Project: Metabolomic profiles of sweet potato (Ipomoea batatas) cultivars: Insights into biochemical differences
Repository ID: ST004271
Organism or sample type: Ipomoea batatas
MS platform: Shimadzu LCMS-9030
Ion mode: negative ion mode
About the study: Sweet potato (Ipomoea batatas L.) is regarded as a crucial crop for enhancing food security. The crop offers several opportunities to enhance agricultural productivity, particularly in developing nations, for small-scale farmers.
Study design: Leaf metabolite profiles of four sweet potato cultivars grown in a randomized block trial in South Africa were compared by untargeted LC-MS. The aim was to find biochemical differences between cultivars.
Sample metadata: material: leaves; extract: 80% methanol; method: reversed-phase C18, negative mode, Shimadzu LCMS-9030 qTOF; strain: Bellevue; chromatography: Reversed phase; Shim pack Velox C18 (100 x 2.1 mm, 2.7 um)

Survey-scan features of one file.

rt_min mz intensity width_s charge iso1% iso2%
7.09 566.3385 2.0e3 9 - - -
7.09 764.5290 2.0e3 8 - - -
7.09 762.5309 2.1e3 7 - - -
7.09 519.2736 1.5e3 9 - - -
7.09 985.5171 1.5e3 5 1 59 55
7.09 616.3035 1.1e3 8 - - -
7.10 995.5459 2.5e3 5 1 66 -
7.10 701.3561 1.2e3 7 - - -
7.10 578.3963 9.8e2 2 - - -
7.11 554.3032 2.4e3 7 - - -
7.11 577.1599 1.4e3 3 - - -
7.12 633.3229 9.0e2 8 - - -
7.13 637.2650 1.2e3 9 - - -
7.13 527.3001 1.5e3 5 - - -
7.13 522.2754 1.1e3 9 - - -
7.13 622.2405 9.6e2 7 - - -
7.14 419.2212 2.4e3 10 - - -
7.14 564.4755 1.2e3 2 - - -
7.14 499.2089 1.6e3 12 - - -
7.14 621.2384 2.2e3 6 - - -
7.15 539.3352 8.2e2 5 - - -
7.15 354.2034 9.2e2 5 - - -
7.15 577.1319 8.7e2 2 - - -
7.15 513.3225 8.5e2 4 - - -
7.16 907.4583 9.3e2 4 - - -
7.16 555.3098 8.6e2 4 - - -
7.17 275.1687 1.1e3 12 - - -
7.17 375.1852 2.4e3 6 1 37 -
7.18 587.3452 1.3e3 5 1 44 -
7.18 839.5005 1.0e3 17 - - -
7.18 515.1212 1.5e3 24 - - -
7.19 579.1982 1.3e3 2 - - -
7.20 869.3757 1.2e3 10 - - -
7.20 831.5054 8.9e2 11 - - -
7.21 579.1570 3.1e3 1 - - -
7.21 271.2281 1.5e3 5 - - -
7.21 596.4469 9.7e2 1 - - -
7.22 579.5762 1.3e3 1 - - -
7.22 735.2108 9.6e2 4 - - -
7.22 870.3798 8.3e2 3 - - -
7.22 478.2949 8.2e2 4 - - -
7.22 596.0202 1.2e3 3 - - -
7.22 581.4500 1.1e3 2 - - -
7.22 580.5236 9.6e2 1 - - -
7.22 580.8089 8.3e2 6 - - -
7.23 637.2434 1.6e3 7 - - -
7.23 579.5152 9.9e2 5 - - -
7.23 579.6650 9.8e2 4 - - -
7.23 596.1915 1.3e3 1 - - -
7.23 580.8934 9.8e2 4 - - -
7.23 579.7294 8.8e2 3 - - -
7.23 579.9899 1.1e3 2 - - -
7.23 679.2110 8.9e2 4 - - -
7.23 579.6977 8.3e2 3 3 158 -
7.24 695.2155 1.7e3 4 1 42 45
7.24 580.8422 1.3e3 3 - - -
7.24 596.9798 1.1e3 3 - - -
7.24 596.4668 9.6e2 1 3 66 -
7.24 581.1451 1.3e3 3 - - -
7.24 581.0418 1.3e3 2 - - -
7.24 596.1170 1.2e3 2 - - -
7.24 719.2040 1.1e3 5 1 68 -
7.24 699.2464 8.8e2 5 - - -
7.24 579.7939 8.6e2 1 - - -
7.24 580.7198 8.5e2 4 - - -
7.24 596.4129 1.9e3 3 - - -
7.24 596.9219 1.2e3 1 - - -
7.24 579.8343 1.0e3 4 - - -
7.24 596.8338 8.4e2 8 - - -
7.25 595.6017 1.2e3 2 2 94 -
7.25 596.8715 1.0e3 2 - - -
7.25 579.7590 8.1e2 3 - - -
7.25 581.4123 2.0e3 1 - - -
7.25 595.9030 8.2e2 2 - - -
7.26 581.4401 1.3e3 2 - - -
7.26 581.0067 1.2e3 1 - - -
7.26 580.0573 1.1e3 4 2 89 -
7.26 595.8892 1.0e3 3 - - -
7.26 596.7754 8.5e2 4 - - -
7.26 580.1388 2.1e3 2 - - -
7.26 583.2891 1.2e3 12 - - -
7.26 665.2823 8.4e2 8 - - -
7.26 595.5837 9.2e2 3 - - -
7.27 805.2056 1.2e3 2 - - -
7.27 579.9208 9.6e2 3 - - -
7.27 580.9783 9.4e2 4 - - -
7.27 434.1839 9.7e2 7 - - -
7.27 579.0608 9.1e2 1 - - -
7.27 581.3797 8.7e2 4 - - -
7.27 731.2662 1.6e3 9 - - -
7.27 580.9233 1.4e3 2 - - -
7.28 664.2811 3.0e3 10 - - -
7.28 596.5615 1.0e3 2 - - -
7.28 580.7519 8.8e2 8 - - -
7.28 515.2001 8.1e2 4 - - -
7.28 613.2685 2.2e3 5 - - -
7.28 132.9232 1.0e3 10 - - -
7.28 579.7328 8.2e2 3 - - -
7.29 951.4788 1.7e3 4 - - -
7.29 596.4664 1.2e3 3 - - -
